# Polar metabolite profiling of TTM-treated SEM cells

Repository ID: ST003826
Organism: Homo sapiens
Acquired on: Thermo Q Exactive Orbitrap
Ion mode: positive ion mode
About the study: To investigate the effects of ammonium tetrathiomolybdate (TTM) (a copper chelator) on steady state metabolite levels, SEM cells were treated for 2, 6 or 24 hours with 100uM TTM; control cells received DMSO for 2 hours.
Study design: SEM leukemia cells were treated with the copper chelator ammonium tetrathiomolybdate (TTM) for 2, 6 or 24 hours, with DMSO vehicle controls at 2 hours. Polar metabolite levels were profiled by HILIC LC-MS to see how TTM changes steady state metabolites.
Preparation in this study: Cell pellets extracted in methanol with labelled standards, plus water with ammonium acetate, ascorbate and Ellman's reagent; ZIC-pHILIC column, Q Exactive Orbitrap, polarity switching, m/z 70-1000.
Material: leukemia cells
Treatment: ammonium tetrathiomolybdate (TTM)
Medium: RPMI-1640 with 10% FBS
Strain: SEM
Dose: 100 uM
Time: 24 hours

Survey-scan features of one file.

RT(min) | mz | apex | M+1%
0.12 | 126.128 | 3.7e5 | -
0.12 | 128.144 | 3.4e5 | -
0.14 | 124.113 | 1.5e5 | -
0.24 | 140.144 | 1.7e5 | -
0.84 | 98.072 | 4.4e5 | -
0.84 | 85.076 | 4.2e5 | -
0.84 | 125.091 | 1.7e5 | -
0.98 | 367.095 | 1.5e5 | -
1.04 | 112.087 | 1.7e5 | -
1.12 | 199.181 | 4.7e5 | 15
1.34 | 84.507 | 8.2e5 | -
1.34 | 884.546 | 5.2e5 | -
1.34 | 577.520 | 4.7e5 | -
1.34 | 630.555 | 4.4e5 | -
1.34 | 606.556 | 3.6e5 | -
1.34 | 930.608 | 3.0e5 | -
1.34 | 775.548 | 3.0e5 | -
1.34 | 594.559 | 2.8e5 | -
1.34 | 575.505 | 2.3e5 | -
1.34 | 959.398 | 2.2e5 | -
1.36 | 887.567 | 9.1e5 | 67
1.36 | 943.422 | 8.1e5 | 52
1.36 | 603.536 | 7.8e5 | 61
1.36 | 385.275 | 5.3e5 | -
1.36 | 339.290 | 4.1e5 | -
1.36 | 566.552 | 2.8e5 | -
1.36 | 601.520 | 2.8e5 | -
1.38 | 882.607 | 9.1e5 | 45
1.38 | 902.397 | 7.9e5 | 70
1.38 | 695.360 | 7.7e5 | 26
1.38 | 885.549 | 6.0e5 | 47
1.38 | 625.520 | 5.7e5 | 40
1.38 | 930.427 | 5.3e5 | -
1.38 | 536.167 | 4.8e5 | 45
1.38 | 850.252 | 4.8e5 | -
1.38 | 820.585 | 4.5e5 | -
1.38 | 885.370 | 4.5e5 | 61
1.38 | 816.579 | 4.3e5 | 61
1.38 | 684.557 | 4.1e5 | -
1.38 | 510.490 | 4.1e5 | -
1.38 | 703.550 | 4.1e5 | -
1.38 | 708.513 | 3.6e5 | -
1.38 | 865.580 | 3.6e5 | -
1.38 | 864.576 | 3.4e5 | -
1.38 | 774.544 | 3.3e5 | -
1.38 | 918.374 | 3.1e5 | -
1.38 | 863.566 | 3.1e5 | -
1.38 | 620.600 | 2.8e5 | -
1.38 | 686.572 | 2.7e5 | -
1.38 | 638.573 | 2.5e5 | -
1.38 | 682.364 | 2.4e5 | -
1.38 | 932.624 | 2.2e5 | -
1.38 | 564.536 | 2.1e5 | -
1.40 | 721.508 | 9.3e5 | -
1.40 | 605.552 | 8.7e5 | -
1.40 | 804.552 | 8.3e5 | -
1.40 | 684.204 | 8.1e5 | 40
1.40 | 536.506 | 7.7e5 | 51
1.40 | 854.571 | 7.7e5 | 61
1.40 | 628.195 | 7.4e5 | 41
1.40 | 814.562 | 6.5e5 | 60
1.40 | 776.233 | 6.5e5 | 69
1.40 | 716.524 | 6.5e5 | 52
1.40 | 732.342 | 5.6e5 | -
1.40 | 654.334 | 5.4e5 | -
1.40 | 610.185 | 5.4e5 | 50
1.40 | 680.480 | 5.1e5 | -
1.40 | 646.614 | 5.1e5 | 41
1.40 | 740.524 | 4.9e5 | -
1.40 | 758.224 | 4.7e5 | 78
1.40 | 554.177 | 4.6e5 | -
1.40 | 851.254 | 4.2e5 | 64
1.40 | 928.593 | 4.0e5 | -
1.40 | 691.547 | 3.9e5 | -
1.40 | 223.064 | 3.7e5 | -
1.40 | 518.495 | 3.6e5 | -
1.40 | 826.633 | 3.3e5 | -
1.40 | 89.841 | 3.3e5 | -
1.40 | 82.955 | 3.2e5 | -
1.40 | 878.575 | 3.0e5 | 70
1.40 | 779.543 | 2.5e5 | -
1.40 | 728.523 | 2.4e5 | -
1.40 | 924.271 | 2.3e5 | -
1.40 | 925.272 | 2.3e5 | -
1.40 | 658.541 | 2.1e5 | -
1.40 | 92.733 | 2.0e5 | -
1.40 | 84.731 | 2.0e5 | -
1.42 | 840.649 | 8.3e5 | 44
1.42 | 822.637 | 8.0e5 | 74
1.42 | 742.539 | 7.8e5 | -
1.42 | 860.617 | 7.6e5 | -
1.42 | 801.621 | 7.6e5 | -
1.42 | 719.543 | 7.1e5 | -
1.42 | 858.600 | 7.0e5 | 55
1.42 | 830.570 | 7.0e5 | 54
1.42 | 674.288 | 6.9e5 | -
1.42 | 764.559 | 6.9e5 | 46
1.42 | 89.842 | 6.3e5 | -
1.42 | 561.391 | 6.0e5 | 40
1.42 | 84.397 | 5.8e5 | -
1.42 | 663.455 | 5.8e5 | 68
1.42 | 692.559 | 5.7e5 | -
1.42 | 371.102 | 5.6e5 | -
1.42 | 90.066 | 5.3e5 | -
1.42 | 81.506 | 5.1e5 | -
1.42 | 87.176 | 4.8e5 | -
1.42 | 708.546 | 4.7e5 | -
1.42 | 738.544 | 4.2e5 | -
1.42 | 86.952 | 4.2e5 | -
1.42 | 740.560 | 4.2e5 | -
1.42 | 824.618 | 3.8e5 | 74
1.42 | 866.588 | 3.8e5 | -
1.42 | 868.653 | 3.3e5 | -
1.42 | 756.588 | 3.3e5 | -
1.42 | 678.508 | 3.0e5 | -
1.42 | 712.528 | 3.0e5 | -
1.42 | 89.618 | 2.9e5 | -
1.42 | 84.732 | 2.9e5 | -
1.42 | 781.594 | 2.8e5 | -
1.42 | 676.304 | 2.7e5 | -
1.42 | 90.290 | 2.7e5 | -
1.42 | 90.178 | 2.7e5 | -
1.42 | 452.396 | 2.5e5 | -
1.42 | 92.509 | 2.3e5 | -
1.42 | 89.953 | 2.0e5 | -
1.42 | 90.514 | 1.8e5 | -
1.42 | 89.617 | 1.7e5 | -
1.42 | 852.559 | 1.6e5 | -
1.44 | 702.541 | 8.5e5 | -
1.44 | 742.576 | 6.9e5 | -
1.44 | 431.385 | 4.0e5 | -
1.44 | 864.639 | 3.9e5 | -
1.44 | 369.352 | 3.6e5 | -
1.44 | 503.338 | 3.0e5 | -
1.44 | 82.952 | 2.5e5 | -
1.44 | 86.951 | 2.1e5 | -
1.44 | 445.121 | 1.9e5 | -
1.46 | 736.579 | 3.3e5 | -
1.46 | 297.083 | 2.6e5 | -
1.46 | 593.382 | 2.4e5 | -
1.48 | 793.558 | 7.2e5 | -
1.48 | 727.548 | 4.5e5 | -
1.48 | 805.557 | 4.5e5 | -
1.48 | 577.386 | 4.2e5 | -
1.48 | 800.653 | 4.0e5 | -
1.48 | 861.621 | 4.0e5 | -
1.48 | 125.000 | 3.5e5 | -
1.48 | 438.380 | 3.0e5 | -
1.48 | 353.325 | 3.0e5 | -
1.48 | 436.343 | 2.9e5 | -
1.48 | 82.728 | 1.7e5 | -
1.50 | 457.305 | 8.0e5 | -
1.50 | 720.553 | 7.3e5 | 40
1.50 | 354.337 | 5.2e5 | -
1.50 | 729.593 | 3.7e5 | -
1.50 | 822.601 | 3.5e5 | -
1.50 | 755.542 | 3.5e5 | -
1.50 | 81.505 | 3.4e5 | -
1.50 | 847.673 | 3.3e5 | -
1.50 | 743.544 | 3.3e5 | -
1.50 | 714.544 | 3.0e5 | -
1.50 | 90.065 | 2.7e5 | -
1.50 | 466.177 | 2.7e5 | -
1.50 | 87.174 | 2.5e5 | -
1.50 | 426.370 | 2.4e5 | -
1.50 | 678.473 | 2.0e5 | -
1.50 | 78.285 | 1.9e5 | -
1.50 | 806.611 | 1.7e5 | -
1.50 | 83.617 | 1.6e5 | -
1.52 | 84.619 | 8.2e5 | -
1.52 | 78.175 | 7.6e5 | -
1.52 | 777.560 | 7.6e5 | -
1.52 | 87.510 | 7.3e5 | -
1.52 | 81.393 | 6.9e5 | -
1.52 | 84.284 | 6.3e5 | -
1.52 | 675.677 | 5.9e5 | 57
1.52 | 842.666 | 4.9e5 | 49
1.52 | 723.516 | 4.7e5 | -
1.52 | 743.579 | 4.6e5 | -
1.52 | 802.632 | 4.6e5 | 50
1.52 | 399.395 | 4.3e5 | -
1.52 | 778.539 | 4.1e5 | -
1.52 | 87.622 | 4.1e5 | -
1.52 | 817.653 | 4.0e5 | -
1.52 | 401.208 | 3.6e5 | -
1.52 | 693.563 | 3.2e5 | -
1.52 | 82.956 | 3.1e5 | -
1.52 | 664.529 | 3.1e5 | -
1.52 | 508.305 | 3.0e5 | -
1.52 | 802.670 | 3.0e5 | -
1.52 | 79.841 | 2.8e5 | -
1.52 | 445.247 | 2.8e5 | -
1.52 | 207.175 | 2.6e5 | -
1.52 | 468.390 | 2.1e5 | -
1.52 | 82.952 | 2.1e5 | -
1.54 | 690.543 | 8.7e5 | -
1.54 | 779.578 | 7.9e5 | -
1.54 | 253.180 | 7.0e5 | -
1.54 | 87.735 | 6.1e5 | -
1.54 | 473.266 | 5.1e5 | -
